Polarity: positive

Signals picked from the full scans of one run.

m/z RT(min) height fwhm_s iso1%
401.287 14.87 4.4e1 8 -
584.487 14.87 5.2e1 2 -
421.353 14.87 4.1e1 10 -
426.398 14.87 3.3e1 4 -
271.283 14.87 3.2e1 6 -
408.370 14.88 4.9e1 6 -
456.452 14.88 4.2e1 7 -
462.408 14.88 3.6e1 5 -
622.629 14.88 3.4e1 8 -
459.344 14.88 3.3e1 4 -
453.794 14.88 3.3e1 7 -
570.467 14.89 9.1e1 3 -
140.997 14.89 8.1e1 7 -
508.486 14.89 5.4e1 6 -
545.475 14.89 4.6e1 2 -
527.431 14.89 4.6e1 7 -
487.371 14.89 4.5e1 6 -
453.409 14.89 4.1e1 5 -
549.515 14.89 4.1e1 4 -
411.355 14.89 4.0e1 6 -
419.343 14.89 3.9e1 5 -
536.527 14.89 3.8e1 5 -
514.434 14.89 3.6e1 5 -
439.397 14.89 3.4e1 8 -
660.499 14.89 3.1e1 12 -
619.444 14.89 3.0e1 4 -
186.984 14.90 8.1e1 6 -
658.520 14.90 7.5e1 7 -
286.911 14.90 3.8e1 5 -
479.435 14.91 4.2e1 6 -
394.348 14.91 3.6e1 6 -
465.406 14.92 5.2e1 4 -
491.432 14.92 4.4e1 4 -
494.823 14.92 3.0e1 8 -
484.389 14.92 1.0e2 37 42
468.387 14.92 5.5e1 4 -
538.532 14.92 5.1e1 11 -
445.323 14.92 4.3e1 3 -
551.527 14.92 3.3e1 5 -
474.404 14.92 3.3e1 11 -
460.379 14.92 3.1e1 4 -
492.455 14.93 8.7e1 17 -
438.392 14.93 8.5e1 4 -
450.410 14.93 4.3e1 3 -
495.472 14.93 3.9e1 12 -
636.645 14.93 3.8e1 8 -
223.991 14.94 7.4e1 4 -
529.441 14.94 6.0e1 10 -
527.438 14.94 5.3e1 6 -
519.464 14.94 3.5e1 5 -
499.407 14.94 3.5e1 10 -
533.495 14.94 3.1e1 4 -
496.485 14.95 6.8e1 4 -
520.480 14.95 6.8e1 5 -
566.563 14.95 5.0e1 7 -
544.490 14.95 4.0e1 7 -
526.536 14.95 3.1e1 5 -
475.410 14.96 8.1e1 20 -
490.438 14.96 6.9e1 12 -
576.542 14.96 5.0e1 4 -
535.484 14.96 3.4e1 5 -
577.395 14.96 3.2e1 5 -
470.469 14.97 4.9e1 9 -
540.549 14.97 3.4e1 10 -
484.384 14.98 1.1e2 5 -
284.915 14.98 7.0e1 5 -
547.503 14.98 3.9e1 8 -
586.454 14.98 3.8e1 4 -
501.395 14.98 3.1e1 2 -
410.350 14.98 9.5e1 4 -
335.282 14.98 5.7e1 4 -
552.544 14.98 5.5e1 7 -
379.309 14.98 5.5e1 12 -
491.438 14.98 5.4e1 4 -
594.592 14.98 5.3e1 7 -
521.477 14.98 4.8e1 3 -
602.569 14.98 4.4e1 8 -
634.631 14.98 4.2e1 7 -
632.606 14.98 3.7e1 10 -
286.909 14.98 3.4e1 7 -
716.576 14.98 3.4e1 4 -
449.385 14.98 3.3e1 12 -
415.300 14.98 3.2e1 3 -
658.515 14.99 1.1e2 11 -
480.455 14.99 1.0e2 20 -
508.488 14.99 8.3e1 7 -
548.513 14.99 6.7e1 12 -
149.023 14.99 5.5e1 7 -
419.341 14.99 4.4e1 6 -
615.484 14.99 4.1e1 5 -
564.547 15.00 6.6e1 13 -
574.540 15.00 4.4e1 5 -
440.428 15.00 4.0e1 3 -
512.413 15.01 7.3e1 31 -
450.406 15.01 4.4e1 5 -
585.498 15.01 4.2e1 5 -
174.962 15.01 3.6e1 4 -
532.481 15.02 6.2e1 7 -
494.814 15.02 3.5e1 5 -
585.476 15.02 3.3e1 5 -
438.390 15.03 8.1e1 12 -
144.984 15.03 5.9e1 15 -
401.294 15.03 5.1e1 7 -
604.587 15.03 4.9e1 5 -
436.383 15.03 4.1e1 13 -
457.354 15.03 4.0e1 8 -
746.563 15.03 5.5e1 12 -
686.530 15.03 3.9e1 7 -
746.578 15.04 7.1e1 6 -
335.278 15.04 5.9e1 4 -
421.350 15.04 4.7e1 3 -
622.632 15.04 4.5e1 13 -
521.487 15.04 4.5e1 5 -
615.502 15.04 4.4e1 4 -
149.953 15.04 4.4e1 5 -
435.365 15.04 4.2e1 9 -
469.454 15.04 4.0e1 7 -
513.411 15.05 4.5e1 5 -
630.611 15.05 3.8e1 5 -
444.342 15.05 3.7e1 3 -
466.436 15.06 1.0e2 31 48
529.436 15.06 6.4e1 6 -
571.477 15.06 5.9e1 10 -
566.554 15.06 5.8e1 8 -
578.567 15.06 5.6e1 11 -
514.448 15.06 4.6e1 8 -
477.419 15.06 4.5e1 17 -
419.337 15.06 4.3e1 8 -
568.576 15.06 3.8e1 5 -
543.440 15.06 3.8e1 4 -
500.422 15.06 3.6e1 4 -
648.636 15.06 3.6e1 10 -
489.328 15.06 3.5e1 4 -
407.340 15.06 3.0e1 13 -
702.538 15.07 7.6e1 4 -
524.510 15.07 6.8e1 10 -
149.956 15.07 5.7e1 12 -
481.457 15.07 5.2e1 13 -
544.479 15.07 5.1e1 4 -
512.521 15.07 3.9e1 12 -
624.650 15.07 3.5e1 5 -
153.956 15.07 3.4e1 12 -
609.617 15.07 3.2e1 9 -
223.990 15.08 1.0e2 51 -
490.432 15.08 7.3e1 4 -
540.448 15.08 6.3e1 12 -
423.359 15.09 6.3e1 6 -
594.589 15.09 5.7e1 4 -
493.455 15.09 5.4e1 15 -
589.545 15.09 4.3e1 6 -
141.958 15.09 4.0e1 5 -
394.342 15.09 4.0e1 5 -
291.252 15.09 3.9e1 5 -
543.455 15.09 3.8e1 5 -
541.452 15.09 3.8e1 4 -
451.389 15.09 3.8e1 3 -
439.392 15.09 3.7e1 7 -
548.515 15.09 7.9e1 3 -
592.576 15.09 6.6e1 7 -
335.283 15.09 6.6e1 4 -
484.488 15.09 5.0e1 6 -
519.474 15.09 4.6e1 5 -
517.461 15.09 4.1e1 10 -
486.402 15.09 3.5e1 5 -
524.518 15.10 6.1e1 5 -
505.458 15.10 4.7e1 11 -
453.423 15.10 4.3e1 3 -
619.601 15.10 3.7e1 6 -
559.498 15.10 3.7e1 5 -
804.594 15.10 3.4e1 11 -
526.435 15.11 1.1e2 28 -
574.526 15.11 6.8e1 11 -
590.560 15.11 6.3e1 9 -
703.547 15.11 3.9e1 18 -
411.358 15.11 3.9e1 4 -
336.300 15.11 3.6e1 3 -
494.467 15.12 1.1e2 4 -
507.472 15.12 6.0e1 3 -
521.493 15.12 5.1e1 3 -
165.991 15.12 5.0e1 19 -
494.810 15.12 4.8e1 12 -
502.441 15.12 4.4e1 8 -
447.366 15.12 4.4e1 6 -
174.966 15.12 4.3e1 15 -
270.278 15.12 3.4e1 10 -
452.412 15.13 9.3e1 11 -
481.451 15.13 6.2e1 5 -
408.364 15.13 5.7e1 22 -
488.412 15.13 4.4e1 7 -
450.412 15.13 4.1e1 3 -
284.915 15.14 1.1e2 5 -
410.358 15.14 9.6e1 4 -
512.418 15.14 7.6e1 5 -
580.574 15.14 7.3e1 6 -
620.266 15.14 5.7e1 6 -
588.546 15.14 5.4e1 4 -
113.965 15.14 3.3e1 21 -
577.405 15.14 3.2e1 7 -
621.274 15.14 1.0e2 8 43
504.459 15.14 7.7e1 7 -
577.537 15.14 5.4e1 7 -
513.414 15.14 4.8e1 3 -
146.984 15.14 4.5e1 5 -
156.990 15.14 3.4e1 4 -
603.573 15.14 3.4e1 5 -
560.520 15.15 5.8e1 5 -
379.305 15.15 5.7e1 19 -
505.449 15.15 5.0e1 5 -
565.548 15.15 4.7e1 9 -
526.533 15.15 4.3e1 8 -
790.595 15.15 3.9e1 16 -
499.387 15.15 3.5e1 4 -
702.546 15.16 8.5e1 14 -
760.580 15.16 5.1e1 9 -
646.640 15.16 4.6e1 3 -
630.486 15.16 3.8e1 9 -
482.469 15.17 9.9e1 2 -
438.385 15.17 9.0e1 6 -
101.509 15.17 6.1e1 34 -
521.479 15.17 5.9e1 3 -
469.452 15.17 4.7e1 5 -
624.641 15.17 4.4e1 5 -
501.414 15.17 4.0e1 7 -
582.595 15.17 3.8e1 7 -
256.919 15.17 3.6e1 11 -
568.470 15.17 3.5e1 5 -
291.256 15.17 3.2e1 4 -
526.432 15.18 1.0e2 6 -
487.374 15.18 6.2e1 6 -
475.400 15.18 5.6e1 8 -
443.340 15.18 5.2e1 15 -
511.508 15.18 4.9e1 6 -
496.481 15.19 1.1e2 4 -
746.575 15.19 6.5e1 9 -
467.437 15.19 5.6e1 6 -
602.556 15.19 5.5e1 6 -
447.364 15.19 4.5e1 4 -
442.437 15.19 3.8e1 5 -
434.368 15.19 3.5e1 6 -
461.388 15.19 3.2e1 5 -
495.469 15.20 6.8e1 17 -
366.322 15.20 6.3e1 9 -
464.419 15.20 6.3e1 10 -
616.592 15.20 5.2e1 3 -
531.471 15.20 5.0e1 6 -
582.486 15.20 3.1e1 6 -
510.496 15.20 1.0e2 14 -
396.339 15.20 7.1e1 6 -
465.405 15.20 6.3e1 16 -
481.443 15.20 5.8e1 3 -
516.454 15.20 5.6e1 4 -
589.540 15.20 4.8e1 3 -
101.011 15.20 4.7e1 50 -
659.520 15.20 4.7e1 40 -
605.583 15.20 3.7e1 3 -
575.530 15.20 3.7e1 6 -
117.962 15.20 3.6e1 41 -
313.907 15.20 3.5e1 20 -
804.610 15.20 3.4e1 8 -
273.171 15.20 3.2e1 4 -
412.382 15.20 3.1e1 3 -
115.967 15.21 8.1e1 41 -
598.510 15.21 6.5e1 7 -
497.491 15.21 5.2e1 4 -
453.408 15.21 4.3e1 5 -
302.900 15.21 3.9e1 20 -
223.991 15.22 1.1e2 44 -
440.358 15.22 1.0e2 6 -
535.507 15.22 6.9e1 4 -
615.497 15.22 6.2e1 8 -
648.649 15.22 4.9e1 11 -
383.214 15.22 3.9e1 3 -
510.404 15.22 3.5e1 9 -
291.249 15.22 3.0e1 4 -
504.449 15.23 8.4e1 7 -
552.542 15.23 7.8e1 8 -
401.289 15.23 7.0e1 17 -
594.599 15.23 6.0e1 17 -
568.572 15.23 5.8e1 4 -
453.783 15.23 5.6e1 6 -
503.440 15.23 4.7e1 5 -
646.626 15.23 4.6e1 3 -
644.617 15.23 4.1e1 9 -
411.369 15.23 3.4e1 2 -
566.560 15.24 9.2e1 18 -
478.436 15.24 8.6e1 23 -
529.427 15.24 8.2e1 7 -
484.488 15.24 6.2e1 4 -
618.599 15.24 5.8e1 4 -
165.992 15.24 5.6e1 38 -
563.526 15.24 5.3e1 6 -
477.412 15.24 4.5e1 3 -
591.571 15.24 4.4e1 8 -
433.356 15.24 3.6e1 2 -
466.431 15.25 9.9e1 12 -
521.479 15.25 6.8e1 5 -
245.883 15.25 6.7e1 29 -
502.433 15.25 5.9e1 17 -
526.544 15.25 5.2e1 8 -
456.458 15.25 5.0e1 19 -
703.557 15.25 4.3e1 8 -
449.382 15.25 4.0e1 6 -
446.365 15.25 3.6e1 4 -
381.211 15.25 3.3e1 4 -
113.969 15.25 3.2e1 3 -
448.385 15.25 3.1e1 4 -
111.327 15.25 3.1e1 24 -
243.884 15.25 1.2e2 7 -
468.452 15.25 9.6e1 18 -
716.556 15.25 6.4e1 13 -
479.436 15.25 5.7e1 10 -
459.348 15.25 5.4e1 8 -
286.912 15.25 5.1e1 7 -
111.280 15.25 4.8e1 26 -
650.661 15.25 4.2e1 7 -
553.543 15.25 4.1e1 7 -
349.284 15.25 3.8e1 5 -
412.386 15.25 3.4e1 9 -
282.222 15.25 3.2e1 7 -
569.458 15.25 3.1e1 4 -
112.519 15.26 1.1e2 52 -
550.538 15.26 8.4e1 4 -
580.575 15.26 7.9e1 4 -
517.451 15.26 5.8e1 5 -
746.567 15.26 5.7e1 5 -
394.348 15.26 5.1e1 8 -
515.428 15.26 3.9e1 6 -
460.378 15.26 3.2e1 3 -
223.988 15.27 1.1e2 10 -
532.485 15.27 1.0e2 16 -
438.387 15.27 8.2e1 6 -
100.013 15.27 8.0e1 46 -
464.425 15.27 6.6e1 6 -
494.813 15.27 6.2e1 5 -
383.222 15.27 4.7e1 4 -
593.576 15.27 4.7e1 15 -
662.660 15.27 4.4e1 4 -
541.451 15.27 4.3e1 3 -
437.372 15.27 4.1e1 4 -
686.528 15.27 4.0e1 4 -
492.457 15.28 1.1e2 20 -
594.587 15.28 7.4e1 4 -
507.466 15.28 7.4e1 10 -
558.496 15.28 6.2e1 5 -
451.397 15.28 5.4e1 4 -
156.993 15.28 4.5e1 28 -
640.561 15.28 4.5e1 5 -
716.566 15.29 5.4e1 3 -
442.441 15.29 4.4e1 4 -
411.358 15.29 4.3e1 4 -
186.982 15.30 1.2e2 62 -
538.529 15.30 1.0e2 8 -
578.559 15.30 9.4e1 9 -
481.449 15.30 6.1e1 2 -
565.554 15.30 5.8e1 4 -
603.559 15.30 4.5e1 4 -
244.886 15.30 3.2e1 13 -
471.476 15.30 3.1e1 12 -
564.547 15.31 8.9e1 17 -
521.146 15.31 7.7e1 3 -
672.540 15.31 5.8e1 4 -
634.628 15.31 5.7e1 7 -
450.399 15.31 5.3e1 7 -
477.421 15.31 4.8e1 6 -
480.456 15.31 1.2e2 22 -
518.469 15.31 1.0e2 24 -
284.913 15.31 9.3e1 23 -
504.457 15.31 8.6e1 15 -
423.353 15.31 6.8e1 9 -
473.365 15.31 5.1e1 5 -
282.280 15.31 3.9e1 10 -
504.115 15.31 3.9e1 3 -
499.392 15.31 3.6e1 4 -
661.651 15.31 3.2e1 3 -
113.017 15.32 1.2e2 50 -
560.139 15.32 1.1e2 7 -
580.585 15.32 9.4e1 4 -
445.331 15.32 7.7e1 13 -
574.539 15.32 7.7e1 8 -
512.417 15.32 7.6e1 3 -
557.468 15.32 7.0e1 4 -
571.465 15.32 6.7e1 4 -
582.206 15.32 6.4e1 6 -
602.567 15.32 6.3e1 7 -
456.450 15.32 5.6e1 9 -
454.442 15.32 5.5e1 7 -
487.385 15.32 5.5e1 6 -
662.654 15.32 5.5e1 5 -
488.409 15.32 4.9e1 5 -
256.913 15.32 4.8e1 4 -
644.624 15.32 4.6e1 5 -
457.356 15.32 3.9e1 13 -
511.402 15.32 3.6e1 5 -
490.437 15.33 8.1e1 23 -
590.562 15.33 8.0e1 10 -
604.577 15.33 7.3e1 16 -
145.958 15.33 7.2e1 45 -
149.951 15.33 4.9e1 4 -
443.334 15.33 4.8e1 3 -
489.417 15.33 4.7e1 4 -
